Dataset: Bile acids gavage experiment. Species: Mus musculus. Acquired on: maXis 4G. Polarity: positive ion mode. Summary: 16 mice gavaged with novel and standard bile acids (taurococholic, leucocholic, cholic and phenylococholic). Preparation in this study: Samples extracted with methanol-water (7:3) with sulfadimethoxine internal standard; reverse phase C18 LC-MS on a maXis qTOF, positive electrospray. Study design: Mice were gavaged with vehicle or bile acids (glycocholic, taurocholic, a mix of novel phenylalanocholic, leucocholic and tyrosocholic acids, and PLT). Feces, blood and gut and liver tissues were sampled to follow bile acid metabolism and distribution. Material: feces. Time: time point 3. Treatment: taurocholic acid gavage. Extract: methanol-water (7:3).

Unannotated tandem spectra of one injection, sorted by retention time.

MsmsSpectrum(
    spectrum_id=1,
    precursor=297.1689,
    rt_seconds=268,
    mz_values=np.array([110.0621, 124.0805, 164.0727, 180.1032, 211.1217, 212.1320, 271.1467, 283.1432, 285.1589, 286.1639]),
    intensity_values=np.array([52, 22, 65, 28, 33, 39, 29, 34, 100, 38])
)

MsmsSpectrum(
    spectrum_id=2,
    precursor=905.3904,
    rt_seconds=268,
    mz_values=np.array([343.1571, 482.2324, 484.2635, 511.2865, 565.2169, 574.2549, 593.3334, 594.3336, 903.3815, 905.3936]),
    intensity_values=np.array([5, 6, 4, 4, 4, 7, 9, 6, 9, 100])
)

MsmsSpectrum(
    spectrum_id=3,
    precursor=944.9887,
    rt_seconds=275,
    mz_values=np.array([136.0802, 137.0626, 177.0546, 207.0634, 227.1120, 263.1375, 465.2142, 700.7407, 748.2283, 944.9941]),
    intensity_values=np.array([56, 44, 39, 39, 36, 53, 34, 33, 34, 100])
)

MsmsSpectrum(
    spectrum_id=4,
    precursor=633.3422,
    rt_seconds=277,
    mz_values=np.array([116.0710, 187.0694, 264.1235, 265.1273, 308.0735, 377.2078, 378.2068, 405.2005, 406.1999, 554.2289]),
    intensity_values=np.array([5, 5, 100, 5, 5, 50, 11, 10, 7, 5])
)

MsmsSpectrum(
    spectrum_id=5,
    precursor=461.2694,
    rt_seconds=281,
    mz_values=np.array([119.0923, 147.1248, 201.1163, 251.1078, 284.1361, 327.1013, 344.1835, 389.2509, 390.2531, 461.2694]),
    intensity_values=np.array([12, 8, 8, 8, 8, 9, 12, 100, 16, 24])
)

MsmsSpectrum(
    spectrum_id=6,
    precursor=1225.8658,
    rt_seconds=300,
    mz_values=np.array([355.2610, 373.2717, 374.2730, 391.2827, 392.2845, 409.2904, 799.5744, 817.5784, 818.5859, 819.5853]),
    intensity_values=np.array([17, 60, 13, 40, 9, 18, 4, 100, 49, 16])
)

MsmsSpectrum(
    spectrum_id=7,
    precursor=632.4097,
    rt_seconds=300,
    mz_values=np.array([159.1181, 179.1443, 337.2561, 355.2616, 356.2667, 373.2717, 374.2754, 391.2826, 431.2728, 632.4079]),
    intensity_values=np.array([9, 9, 11, 100, 55, 69, 23, 12, 73, 22])
)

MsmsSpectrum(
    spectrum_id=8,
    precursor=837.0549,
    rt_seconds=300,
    mz_values=np.array([355.2613, 373.2722, 426.3191, 431.2737, 432.2770, 449.2853, 632.4095, 632.9125]),
    intensity_values=np.array([9, 12, 9, 100, 19, 4, 4, 4])
)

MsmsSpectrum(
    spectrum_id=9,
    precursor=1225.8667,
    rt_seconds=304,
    mz_values=np.array([355.2593, 356.2514, 373.2699, 374.2773, 391.2804, 392.2758, 431.2779, 817.5719, 818.5936, 819.5895]),
    intensity_values=np.array([17, 5, 100, 21, 25, 5, 5, 11, 9, 5])
)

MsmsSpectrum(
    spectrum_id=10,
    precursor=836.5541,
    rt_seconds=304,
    mz_values=np.array([355.2621, 373.2726, 426.3242, 429.2635, 431.2755, 432.2761]),
    intensity_values=np.array([5, 11, 8, 4, 100, 18])
)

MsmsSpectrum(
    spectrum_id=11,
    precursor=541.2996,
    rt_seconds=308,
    mz_values=np.array([120.0854, 138.0937, 140.1108, 207.1519, 235.1461, 251.1747, 252.1795, 263.1387, 279.1691, 280.1744]),
    intensity_values=np.array([15, 63, 10, 21, 10, 100, 20, 13, 31, 9])
)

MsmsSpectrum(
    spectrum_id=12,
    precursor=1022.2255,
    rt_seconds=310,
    mz_values=np.array([373.2708, 374.2764, 391.2831, 392.2822, 431.2729, 536.2724, 616.2267, 618.2347, 817.5801, 818.5914]),
    intensity_values=np.array([81, 16, 100, 27, 14, 10, 22, 11, 43, 22])
)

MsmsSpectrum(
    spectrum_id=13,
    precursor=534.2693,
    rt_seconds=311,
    mz_values=np.array([411.2226, 429.2318, 447.2368, 448.2412, 465.2457, 466.2536, 483.2614, 484.2653, 511.2622, 531.3347]),
    intensity_values=np.array([13, 24, 95, 24, 100, 24, 43, 17, 13, 17])
)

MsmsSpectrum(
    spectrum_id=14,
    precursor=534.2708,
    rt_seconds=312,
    mz_values=np.array([411.2189, 429.2372, 447.2397, 448.2428, 465.2498, 466.2638, 483.2610, 484.2703, 531.3531, 532.3356]),
    intensity_values=np.array([11, 12, 52, 22, 100, 12, 63, 18, 14, 21])
)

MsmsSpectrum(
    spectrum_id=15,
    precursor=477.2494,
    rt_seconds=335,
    mz_values=np.array([109.1066, 395.2216, 405.2300, 413.2332, 431.2423, 432.2429, 449.2564, 450.2552, 451.2564, 467.2708]),
    intensity_values=np.array([5, 13, 5, 23, 71, 16, 100, 35, 4, 6])
)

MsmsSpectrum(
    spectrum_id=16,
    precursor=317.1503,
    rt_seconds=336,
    mz_values=np.array([95.0904, 138.0908, 180.1037, 181.1072, 206.0487, 222.0410, 224.0603, 240.0535, 242.0675, 258.0640]),
    intensity_values=np.array([5, 10, 100, 16, 6, 6, 9, 23, 20, 12])
)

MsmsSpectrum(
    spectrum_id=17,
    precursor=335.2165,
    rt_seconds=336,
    mz_values=np.array([120.0846, 138.0944, 180.1036, 196.0649, 206.0490, 214.0723, 224.0593, 240.0535, 242.0694, 258.0650]),
    intensity_values=np.array([12, 10, 100, 7, 18, 9, 16, 24, 38, 18])
)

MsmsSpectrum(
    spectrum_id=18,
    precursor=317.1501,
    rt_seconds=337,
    mz_values=np.array([95.0916, 138.0961, 180.1029, 181.1062, 196.0632, 204.0323, 224.0599, 240.0554, 242.0714, 258.0687]),
    intensity_values=np.array([5, 7, 100, 11, 5, 5, 10, 23, 25, 11])
)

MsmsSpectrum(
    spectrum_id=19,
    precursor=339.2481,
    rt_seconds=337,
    mz_values=np.array([138.0938, 180.1034, 181.1072, 204.0338, 206.0493, 214.0751, 224.0604, 240.0525, 242.0698, 258.0640]),
    intensity_values=np.array([13, 100, 14, 10, 12, 10, 10, 21, 43, 19])
)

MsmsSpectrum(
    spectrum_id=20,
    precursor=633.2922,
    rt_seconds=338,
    mz_values=np.array([180.1027, 329.1240, 347.1274, 349.1386, 365.1363, 367.1536, 454.2035, 508.2131, 536.2336, 537.2377]),
    intensity_values=np.array([84, 18, 34, 25, 100, 86, 32, 20, 52, 18])
)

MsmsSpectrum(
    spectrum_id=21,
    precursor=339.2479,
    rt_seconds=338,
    mz_values=np.array([120.0844, 121.0917, 180.1036, 181.1048, 206.0503, 222.0447, 224.0610, 240.0532, 242.0704, 258.0675]),
    intensity_values=np.array([7, 7, 100, 7, 20, 7, 19, 21, 42, 10])
)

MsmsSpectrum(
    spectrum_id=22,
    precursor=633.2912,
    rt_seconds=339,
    mz_values=np.array([180.1019, 347.1249, 349.1443, 365.1365, 367.1536, 454.1898, 508.2122, 536.2311, 537.2349, 633.2971]),
    intensity_values=np.array([96, 47, 28, 60, 100, 23, 37, 52, 23, 56])
)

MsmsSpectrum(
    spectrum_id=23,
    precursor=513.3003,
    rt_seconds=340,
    mz_values=np.array([180.1035, 181.1034, 303.1690, 304.1768, 347.1241, 349.1418, 365.1332, 367.1483, 465.2595, 511.2964]),
    intensity_values=np.array([100, 10, 23, 9, 17, 10, 18, 7, 9, 17])
)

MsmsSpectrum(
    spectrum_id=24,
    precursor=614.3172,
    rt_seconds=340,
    mz_values=np.array([180.1038, 202.0824, 303.1689, 313.1512, 315.1676, 325.1501, 327.1679, 462.2640, 480.2773, 520.2686]),
    intensity_values=np.array([30, 15, 18, 100, 28, 67, 16, 12, 9, 10])
)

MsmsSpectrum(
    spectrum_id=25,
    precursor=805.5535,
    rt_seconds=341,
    mz_values=np.array([147.0464, 180.1069, 262.1680, 413.2646, 414.2635, 415.2749, 416.2781]),
    intensity_values=np.array([4, 4, 4, 100, 33, 34, 7])
)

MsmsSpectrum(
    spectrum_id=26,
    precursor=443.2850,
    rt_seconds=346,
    mz_values=np.array([85.0331, 135.1202, 144.1072, 149.1352, 153.1051, 159.1156, 201.1286, 221.1588, 235.1031, 443.2846]),
    intensity_values=np.array([12, 10, 7, 6, 26, 6, 6, 6, 7, 100])
)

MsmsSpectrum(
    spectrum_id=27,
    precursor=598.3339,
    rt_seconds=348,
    mz_values=np.array([126.0270, 162.0572, 180.1021, 181.1072, 190.0509, 208.0609, 209.0668, 319.2409, 337.2544, 462.2670]),
    intensity_values=np.array([23, 72, 100, 24, 31, 25, 11, 12, 22, 36])
)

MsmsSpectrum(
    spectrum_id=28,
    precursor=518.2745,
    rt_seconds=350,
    mz_values=np.array([395.2245, 413.2343, 414.2358, 431.2469, 432.2499, 449.2546, 450.2609, 467.2652, 468.2628, 495.2643]),
    intensity_values=np.array([15, 57, 15, 98, 27, 100, 27, 70, 15, 14])
)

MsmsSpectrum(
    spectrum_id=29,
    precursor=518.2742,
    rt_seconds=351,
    mz_values=np.array([395.2236, 413.2329, 414.2392, 431.2443, 432.2505, 447.2384, 449.2547, 450.2559, 465.2524, 467.2669]),
    intensity_values=np.array([24, 51, 19, 100, 28, 15, 92, 24, 15, 53])
)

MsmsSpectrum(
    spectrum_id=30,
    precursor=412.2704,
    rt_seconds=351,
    mz_values=np.array([147.1189, 189.1684, 215.1777, 247.1686, 249.1909, 310.2631, 339.2662, 357.2763, 358.2807, 410.2864]),
    intensity_values=np.array([31, 27, 33, 23, 25, 23, 24, 100, 28, 39])
)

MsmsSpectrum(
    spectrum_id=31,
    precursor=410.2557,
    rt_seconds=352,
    mz_values=np.array([149.1337, 309.2563, 310.2584, 337.2513, 338.2531, 355.2610, 356.2646, 357.2768, 373.2726, 374.2746]),
    intensity_values=np.array([10, 100, 30, 26, 11, 96, 30, 13, 32, 20])
)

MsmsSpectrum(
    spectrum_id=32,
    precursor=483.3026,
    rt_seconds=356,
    mz_values=np.array([107.0894, 209.1156, 228.0449, 256.0479, 333.2388, 337.2123, 353.1945, 435.2430, 436.2513, 483.3046]),
    intensity_values=np.array([10, 23, 28, 10, 18, 13, 12, 11, 11, 100])
)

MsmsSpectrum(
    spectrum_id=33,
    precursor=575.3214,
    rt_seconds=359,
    mz_values=np.array([124.1172, 158.0950, 172.1158, 206.0997, 229.1537, 271.1798, 272.1844, 299.1755, 300.1783, 319.1871]),
    intensity_values=np.array([11, 15, 13, 8, 9, 100, 21, 55, 13, 30])
)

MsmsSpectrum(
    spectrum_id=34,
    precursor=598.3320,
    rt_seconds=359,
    mz_values=np.array([162.0566, 163.0596, 180.1019, 190.0514, 191.0535, 208.0611, 209.0672, 355.2614, 356.2646, 462.2625]),
    intensity_values=np.array([94, 9, 9, 54, 7, 100, 8, 55, 10, 7])
)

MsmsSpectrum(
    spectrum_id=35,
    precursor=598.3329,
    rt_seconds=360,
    mz_values=np.array([162.0564, 163.0591, 180.1028, 190.0514, 191.0553, 208.0606, 209.0648, 337.2551, 355.2607, 356.2684]),
    intensity_values=np.array([77, 7, 12, 53, 11, 100, 10, 11, 35, 7])
)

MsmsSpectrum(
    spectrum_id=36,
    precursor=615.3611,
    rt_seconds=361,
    mz_values=np.array([146.0604, 148.0035, 162.0550, 190.0515, 208.0607, 313.1455, 355.2619, 356.2661, 437.1970, 502.2532]),
    intensity_values=np.array([17, 13, 41, 38, 100, 10, 38, 13, 10, 10])
)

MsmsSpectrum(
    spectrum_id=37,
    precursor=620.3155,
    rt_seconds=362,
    mz_values=np.array([148.0062, 230.0431, 231.0480, 413.2676, 414.2684, 431.2778, 477.9800, 520.2744, 540.0051, 620.3185]),
    intensity_values=np.array([9, 100, 15, 20, 11, 8, 7, 7, 12, 61])
)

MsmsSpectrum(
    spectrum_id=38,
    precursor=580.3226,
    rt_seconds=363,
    mz_values=np.array([146.0634, 147.0655, 159.1213, 162.0561, 173.1315, 174.0561, 190.0488, 192.0654, 208.0656, 355.2669]),
    intensity_values=np.array([100, 19, 13, 33, 11, 69, 16, 71, 31, 27])
)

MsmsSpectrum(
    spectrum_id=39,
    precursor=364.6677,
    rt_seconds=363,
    mz_values=np.array([199.1494, 238.0344, 246.0041, 256.0518, 264.0199, 282.0269, 283.0325, 300.0548, 355.2616, 356.2663]),
    intensity_values=np.array([9, 8, 12, 7, 10, 100, 11, 8, 44, 9])
)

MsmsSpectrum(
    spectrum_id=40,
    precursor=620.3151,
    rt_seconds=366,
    mz_values=np.array([148.0045, 230.0415, 231.0486, 395.2506, 413.2690, 477.9928, 502.2683, 540.0035, 558.0191, 620.3114]),
    intensity_values=np.array([17, 100, 28, 16, 27, 27, 16, 54, 20, 72])
)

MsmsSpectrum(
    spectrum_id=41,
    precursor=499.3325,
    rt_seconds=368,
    mz_values=np.array([121.1083, 135.1197, 177.0559, 195.0014, 329.1595, 335.1877, 377.2019, 409.1739, 497.3268, 497.3645]),
    intensity_values=np.array([48, 46, 43, 78, 55, 52, 41, 87, 100, 66])
)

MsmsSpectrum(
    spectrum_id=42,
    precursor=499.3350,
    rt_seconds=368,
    mz_values=np.array([193.0875, 218.1110, 219.0861, 244.0981, 337.2552, 367.2153, 409.1633, 497.2928, 497.3641, 499.3373]),
    intensity_values=np.array([4, 4, 4, 4, 4, 4, 4, 4, 17, 100])
)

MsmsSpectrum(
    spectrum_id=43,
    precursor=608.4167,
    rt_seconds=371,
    mz_values=np.array([339.2653, 357.2765, 358.2806, 449.2555, 467.2649, 608.4181]),
    intensity_values=np.array([4, 100, 26, 8, 5, 5])
)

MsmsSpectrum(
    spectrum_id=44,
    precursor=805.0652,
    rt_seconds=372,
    mz_values=np.array([357.2770, 358.2808, 375.2881, 410.3237, 415.2794, 416.2831, 433.2907, 608.4189, 608.9199, 609.4220]),
    intensity_values=np.array([14, 4, 4, 7, 100, 18, 16, 30, 26, 11])
)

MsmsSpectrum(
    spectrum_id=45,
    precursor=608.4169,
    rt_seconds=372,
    mz_values=np.array([339.2672, 357.2769, 358.2810, 359.2813, 449.2559, 467.2639]),
    intensity_values=np.array([4, 100, 26, 4, 9, 6])
)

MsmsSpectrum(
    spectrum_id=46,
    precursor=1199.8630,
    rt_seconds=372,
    mz_values=np.array([415.2795, 416.2831, 433.2901, 434.2945, 807.5725, 808.5763, 809.5781]),
    intensity_values=np.array([100, 25, 17, 4, 92, 48, 12])
)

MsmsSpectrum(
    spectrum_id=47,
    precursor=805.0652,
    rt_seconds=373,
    mz_values=np.array([357.2770, 410.3257, 415.2796, 416.2835, 433.2899, 608.4185, 608.9225]),
    intensity_values=np.array([11, 6, 100, 18, 19, 8, 9])
)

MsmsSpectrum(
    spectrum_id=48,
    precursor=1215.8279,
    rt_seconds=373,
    mz_values=np.array([415.2754, 427.2617, 431.2520, 432.2587, 821.5166, 822.5313, 823.5421, 824.5441, 825.4911, 825.5446]),
    intensity_values=np.array([6, 4, 25, 6, 16, 7, 100, 51, 4, 11])
)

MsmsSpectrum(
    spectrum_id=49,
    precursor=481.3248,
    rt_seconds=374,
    mz_values=np.array([191.1058, 306.2763, 337.2702, 397.2744, 435.2421, 436.2442, 437.2592, 438.2706, 449.2615, 481.3257]),
    intensity_values=np.array([11, 19, 14, 30, 20, 14, 100, 16, 12, 95])
)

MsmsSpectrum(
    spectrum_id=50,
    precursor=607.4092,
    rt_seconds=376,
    mz_values=np.array([215.1766, 357.2738, 358.2798, 359.2919, 410.2519, 411.7663, 435.2513, 447.2400, 450.2595, 604.2959]),
    intensity_values=np.array([10, 100, 50, 9, 11, 11, 8, 15, 8, 8])
)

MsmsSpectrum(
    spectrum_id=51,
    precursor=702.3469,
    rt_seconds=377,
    mz_values=np.array([184.0761, 211.1486, 335.1329, 357.2749, 415.2753, 451.1620, 464.1853, 498.1563, 499.1739, 702.3508]),
    intensity_values=np.array([4, 2, 6, 3, 2, 4, 4, 4, 3, 100])
)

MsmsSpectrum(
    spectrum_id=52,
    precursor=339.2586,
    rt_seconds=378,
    mz_values=np.array([91.0592, 131.0890, 146.0597, 181.0359, 186.2236, 190.9629, 200.1973, 202.2158, 203.1814, 218.1413]),
    intensity_values=np.array([32, 41, 28, 34, 100, 43, 31, 53, 30, 28])
)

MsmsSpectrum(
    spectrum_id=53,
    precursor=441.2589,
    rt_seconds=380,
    mz_values=np.array([95.0865, 98.9887, 135.1217, 145.1029, 149.1027, 155.0126, 173.0207, 191.1104, 227.1636, 275.1956]),
    intensity_values=np.array([7, 65, 9, 12, 6, 100, 9, 7, 6, 8])
)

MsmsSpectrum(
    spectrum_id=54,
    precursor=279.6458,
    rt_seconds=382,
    mz_values=np.array([104.1120, 125.0019, 131.0040, 136.9347, 149.0144, 172.9540, 184.0737, 190.9638, 216.9775, 228.9788]),
    intensity_values=np.array([30, 16, 11, 11, 18, 12, 100, 20, 36, 17])
)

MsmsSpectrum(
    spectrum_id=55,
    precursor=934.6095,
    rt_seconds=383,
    mz_values=np.array([104.1108, 483.2424, 520.3485, 542.3173, 543.3214, 544.3276]),
    intensity_values=np.array([19, 15, 5, 100, 26, 8])
)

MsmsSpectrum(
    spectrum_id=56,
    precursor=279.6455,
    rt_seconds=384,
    mz_values=np.array([104.1113, 125.0045, 136.9333, 149.0137, 167.0239, 172.9564, 184.0750, 190.9633, 216.9785, 228.9789]),
    intensity_values=np.array([42, 13, 10, 16, 10, 11, 100, 16, 40, 14])
)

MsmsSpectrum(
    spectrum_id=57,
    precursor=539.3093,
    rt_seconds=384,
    mz_values=np.array([104.1110, 146.9852, 337.2716, 483.2475, 484.2550]),
    intensity_values=np.array([53, 7, 6, 100, 8])
)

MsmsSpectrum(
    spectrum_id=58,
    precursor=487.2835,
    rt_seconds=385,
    mz_values=np.array([95.0534, 135.1258, 161.1374, 165.0885, 198.9717, 259.2016, 285.2367, 299.2622, 312.2658, 487.2853]),
    intensity_values=np.array([7, 6, 7, 8, 12, 7, 7, 7, 6, 100])
)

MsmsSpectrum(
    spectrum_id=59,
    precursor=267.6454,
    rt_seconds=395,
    mz_values=np.array([104.1118, 112.9934, 125.0025, 131.0047, 136.9320, 149.0149, 184.0741, 190.9628, 198.9671, 216.9799]),
    intensity_values=np.array([34, 20, 11, 14, 10, 10, 100, 30, 14, 23])
)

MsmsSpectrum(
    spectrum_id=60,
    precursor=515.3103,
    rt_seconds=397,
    mz_values=np.array([86.1036, 104.1115, 146.9825, 313.2696, 459.2494, 460.2510, 513.3063]),
    intensity_values=np.array([6, 70, 8, 8, 100, 9, 20])
)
